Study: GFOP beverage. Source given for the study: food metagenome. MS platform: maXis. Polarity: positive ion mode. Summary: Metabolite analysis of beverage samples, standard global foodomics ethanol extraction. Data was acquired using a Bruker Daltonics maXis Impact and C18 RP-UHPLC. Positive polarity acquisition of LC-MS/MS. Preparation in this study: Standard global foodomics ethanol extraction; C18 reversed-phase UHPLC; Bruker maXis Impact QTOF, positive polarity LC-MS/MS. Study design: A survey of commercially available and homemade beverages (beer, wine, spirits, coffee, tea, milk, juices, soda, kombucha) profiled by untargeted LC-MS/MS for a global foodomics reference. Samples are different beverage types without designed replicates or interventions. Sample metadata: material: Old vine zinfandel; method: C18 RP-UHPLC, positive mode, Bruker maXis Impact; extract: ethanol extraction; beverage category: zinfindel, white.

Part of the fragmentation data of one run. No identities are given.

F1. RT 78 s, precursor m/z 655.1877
```
148.041,2.0
312.163,3.5
331.082,100.0
332.086,16.2
333.085,2.5
493.137,10.4
494.140,2.5
```

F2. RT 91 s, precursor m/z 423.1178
```
131.002,5.9
149.013,7.8
156.981,3.8
167.023,3.7
174.991,3.7
185.012,23.6
186.018,3.0
193.001,3.6
203.024,66.7
204.026,4.0
221.034,100.0
222.036,7.3
239.045,13.1
249.029,7.9
267.038,3.8
277.060,74.5
278.065,10.8
331.069,6.5
```

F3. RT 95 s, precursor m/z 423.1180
```
149.013,3.7
167.022,2.9
174.994,4.8
185.012,25.5
193.003,5.1
203.023,66.0
204.027,5.1
205.025,2.3
221.033,100.0
222.037,7.7
239.042,15.9
249.029,7.1
267.040,5.0
277.059,73.2
278.062,7.0
295.071,3.1
331.073,7.2
349.083,3.9
```

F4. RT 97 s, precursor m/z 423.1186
```
130.999,5.7
149.011,10.1
156.980,4.4
165.053,5.3
185.012,19.5
193.003,5.2
203.024,78.9
204.024,5.3
207.066,5.0
221.034,100.0
222.038,6.8
239.043,14.5
249.028,17.8
277.060,91.7
278.063,9.4
295.067,6.4
331.075,8.4
343.163,4.7
```

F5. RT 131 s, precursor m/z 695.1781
```
177.056,3.2
223.058,5.0
301.065,2.6
331.084,3.9
353.066,6.2
369.115,3.4
515.116,6.3
516.122,4.2
533.128,31.7
534.133,8.7
535.123,2.5
677.179,8.4
695.181,100.0
```

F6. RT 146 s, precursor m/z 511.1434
```
147.046,11.2
163.041,2.9
181.049,3.2
195.063,3.1
223.060,100.0
224.062,14.3
247.056,2.9
295.058,2.1
301.071,2.4
331.084,2.6
349.090,3.6
```

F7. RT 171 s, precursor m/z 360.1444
```
123.043,18.2
147.044,12.1
161.059,2.7
163.077,14.6
165.053,7.4
167.073,2.4
173.062,7.8
179.072,6.2
190.085,19.9
191.071,100.0
192.074,13.3
193.079,2.8
203.075,3.6
208.097,87.7
209.099,11.1
325.107,5.5
343.118,2.9
360.144,6.2
```

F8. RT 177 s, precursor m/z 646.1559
```
139.039,3.9
151.039,100.0
152.043,8.9
158.081,4.4
173.093,21.4
193.049,8.1
199.073,4.8
236.037,4.1
239.103,4.6
264.034,8.5
301.071,7.3
316.118,3.7
319.082,51.5
320.086,11.6
326.102,4.5
386.053,4.6
478.149,8.0
543.092,5.0
```

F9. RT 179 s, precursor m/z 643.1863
```
139.034,3.0
145.050,5.7
151.039,100.0
152.041,10.6
163.038,3.7
173.092,4.7
193.049,8.9
195.028,3.8
257.048,3.1
299.063,4.0
301.073,7.6
317.065,11.9
319.047,28.3
319.080,40.3
320.045,3.7
320.088,9.1
331.084,3.1
478.155,3.3
```

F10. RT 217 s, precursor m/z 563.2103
```
123.043,3.9
136.075,3.9
147.045,5.4
185.044,4.9
204.076,8.6
205.049,4.9
213.124,5.9
259.055,4.0
271.062,6.0
329.110,4.5
331.079,14.7
393.098,8.1
399.071,34.2
400.078,9.1
401.121,4.1
403.104,5.3
561.290,30.7
563.211,100.0
```

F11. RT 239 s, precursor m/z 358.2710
```
86.097,100.0
87.100,7.4
119.049,3.8
129.067,4.3
147.043,23.9
148.046,14.1
197.126,7.0
199.181,64.2
200.181,8.4
227.180,5.4
245.185,8.8
```

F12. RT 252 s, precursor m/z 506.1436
```
147.050,5.7
181.051,3.7
330.069,3.7
331.080,47.5
332.083,12.5
333.095,6.8
343.078,6.5
344.090,100.0
345.091,10.6
347.074,5.1
357.097,41.6
358.102,13.3
```
